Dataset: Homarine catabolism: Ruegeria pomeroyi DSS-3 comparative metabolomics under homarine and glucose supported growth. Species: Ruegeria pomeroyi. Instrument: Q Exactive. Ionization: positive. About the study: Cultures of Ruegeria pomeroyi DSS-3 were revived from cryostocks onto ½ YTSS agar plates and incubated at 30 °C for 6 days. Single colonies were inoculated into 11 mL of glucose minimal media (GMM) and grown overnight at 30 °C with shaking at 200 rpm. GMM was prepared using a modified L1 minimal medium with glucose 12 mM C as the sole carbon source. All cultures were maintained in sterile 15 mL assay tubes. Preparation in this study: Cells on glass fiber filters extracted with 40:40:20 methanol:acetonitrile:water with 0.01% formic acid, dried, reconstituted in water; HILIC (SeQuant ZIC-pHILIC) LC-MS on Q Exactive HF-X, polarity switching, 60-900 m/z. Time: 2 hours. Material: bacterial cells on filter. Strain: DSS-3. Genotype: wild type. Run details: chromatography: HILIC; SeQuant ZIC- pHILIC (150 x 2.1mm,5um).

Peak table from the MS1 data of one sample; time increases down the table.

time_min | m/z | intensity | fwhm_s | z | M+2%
0.83 | 198.185 | 2.7e4 | 54 | - | -
0.84 | 319.055 | 1.9e4 | 31 | - | -
0.84 | 131.163 | 1.7e4 | 51 | - | -
0.84 | 217.107 | 1.6e4 | 53 | - | -
0.86 | 536.166 | 4.7e4 | 64 | - | -
0.86 | 538.164 | 2.0e4 | 56 | - | -
0.87 | 171.138 | 2.3e4 | 64 | - | -
0.92 | 179.162 | 2.7e4 | 58 | - | -
0.96 | 234.185 | 2.2e4 | 29 | - | -
0.96 | 158.154 | 1.9e4 | 59 | - | -
0.97 | 315.301 | 2.9e4 | 62 | - | -
1.00 | 191.111 | 2.1e4 | 59 | - | -
1.00 | 199.169 | 1.8e4 | 56 | - | -
1.04 | 316.188 | 2.7e4 | 26 | - | -
1.04 | 400.887 | 2.1e4 | 28 | - | -
1.04 | 156.138 | 2.0e4 | 61 | - | -
1.04 | 163.075 | 2.0e4 | 49 | - | -
1.05 | 223.097 | 4.1e4 | 63 | - | -
1.05 | 189.139 | 1.8e4 | 36 | - | -
1.07 | 250.051 | 5.6e4 | 60 | - | -
1.07 | 161.096 | 4.2e4 | 52 | - | -
1.08 | 235.081 | 2.6e4 | 40 | - | -
1.08 | 133.063 | 2.1e4 | 7 | - | -
1.10 | 105.074 | 5.0e4 | 64 | - | -
1.10 | 258.279 | 1.9e4 | 60 | - | -
1.13 | 198.128 | 2.9e4 | 61 | - | -
1.15 | 313.176 | 3.0e4 | 62 | - | -
1.17 | 107.071 | 2.5e4 | 50 | - | -
1.18 | 93.045 | 3.1e4 | 66 | - | -
1.20 | 541.291 | 1.7e5 | 8 | - | -
1.20 | 433.332 | 9.0e4 | 12 | - | -
1.20 | 713.341 | 9.0e4 | 8 | - | -
1.20 | 339.345 | 8.3e4 | 30 | - | -
1.20 | 250.988 | 5.0e4 | 27 | - | -
1.21 | 453.237 | 1.6e5 | 12 | 2 | -
1.21 | 596.380 | 9.9e4 | 8 | - | -
1.21 | 261.121 | 6.3e4 | 41 | - | -
1.23 | 730.532 | 1.7e5 | 9 | 1 | -
1.23 | 99.044 | 1.5e5 | 5 | - | -
1.23 | 600.431 | 1.3e5 | 12 | - | -
1.23 | 554.389 | 1.1e5 | 10 | - | -
1.23 | 788.573 | 9.2e4 | 7 | - | -
1.24 | 468.317 | 1.5e5 | 9 | - | -
1.24 | 694.328 | 1.4e5 | 8 | - | -
1.24 | 62.061 | 1.3e5 | 43 | - | -
1.24 | 60.058 | 1.2e5 | 13 | - | -
1.24 | 630.440 | 9.2e4 | 7 | - | -
1.24 | 230.248 | 9.1e4 | 5 | - | -
1.24 | 424.305 | 8.8e4 | 9 | - | -
1.26 | 538.286 | 1.7e5 | 15 | - | -
1.26 | 571.833 | 1.6e5 | 14 | - | -
1.26 | 564.791 | 1.5e5 | 13 | - | -
1.26 | 123.092 | 1.5e5 | 344 | - | -
1.26 | 512.379 | 1.5e5 | 11 | - | -
1.26 | 681.345 | 1.5e5 | 12 | - | -
1.26 | 97.076 | 1.4e5 | 6 | - | -
1.26 | 496.347 | 1.4e5 | 16 | - | -
1.26 | 512.343 | 1.3e5 | 13 | - | -
1.26 | 540.374 | 1.3e5 | 8 | - | -
1.26 | 656.348 | 1.3e5 | 10 | - | -
1.26 | 124.087 | 1.2e5 | 8 | - | -
1.26 | 586.416 | 1.2e5 | 10 | - | -
1.26 | 125.082 | 1.2e5 | 10 | - | -
1.26 | 668.349 | 1.1e5 | 12 | - | -
1.26 | 458.253 | 1.1e5 | 4 | - | -
1.26 | 462.354 | 1.0e5 | 9 | 2 | -
1.26 | 644.456 | 1.0e5 | 7 | - | -
1.26 | 564.391 | 1.0e5 | 8 | - | -
1.26 | 432.312 | 9.1e4 | 8 | - | -
1.26 | 290.268 | 7.5e4 | 10 | - | -
1.26 | 460.253 | 7.4e4 | 9 | - | -
1.26 | 103.087 | 7.0e4 | 7 | - | -
1.28 | 551.270 | 1.8e5 | 11 | - | -
1.28 | 446.292 | 1.6e5 | 12 | - | -
1.28 | 848.630 | 1.2e5 | 8 | - | -
1.28 | 252.166 | 1.1e5 | 11 | - | -
1.28 | 226.883 | 9.3e4 | 16 | - | -
1.28 | 491.373 | 8.5e4 | 7 | - | -
1.28 | 106.053 | 8.4e4 | 13 | - | -
1.29 | 225.207 | 1.3e5 | 19 | - | -
1.29 | 482.369 | 1.0e5 | 10 | - | -
1.29 | 176.139 | 9.4e4 | 19 | - | -
1.29 | 194.118 | 8.0e4 | 52 | - | -
1.29 | 123.843 | 7.0e4 | 16 | - | -
1.29 | 137.107 | 5.7e4 | 8 | - | -
1.31 | 410.275 | 1.8e5 | 20 | - | -
1.31 | 482.333 | 1.8e5 | 15 | - | -
1.31 | 600.321 | 1.7e5 | 12 | - | -
1.31 | 618.469 | 1.0e5 | 10 | - | -
1.31 | 460.307 | 9.9e4 | 7 | - | -
1.31 | 485.353 | 9.6e4 | 17 | - | -
1.31 | 658.290 | 8.0e4 | 14 | - | -
1.31 | 504.242 | 7.4e4 | 13 | - | -
1.31 | 474.268 | 7.1e4 | 9 | - | -
1.32 | 514.359 | 1.3e5 | 20 | - | -
1.32 | 444.223 | 1.1e5 | 18 | - | -
1.32 | 572.402 | 9.5e4 | 10 | - | -
1.34 | 394.244 | 1.7e5 | 18 | - | -
1.34 | 424.326 | 1.5e5 | 14 | - | -
1.34 | 508.238 | 1.3e5 | 16 | - | -
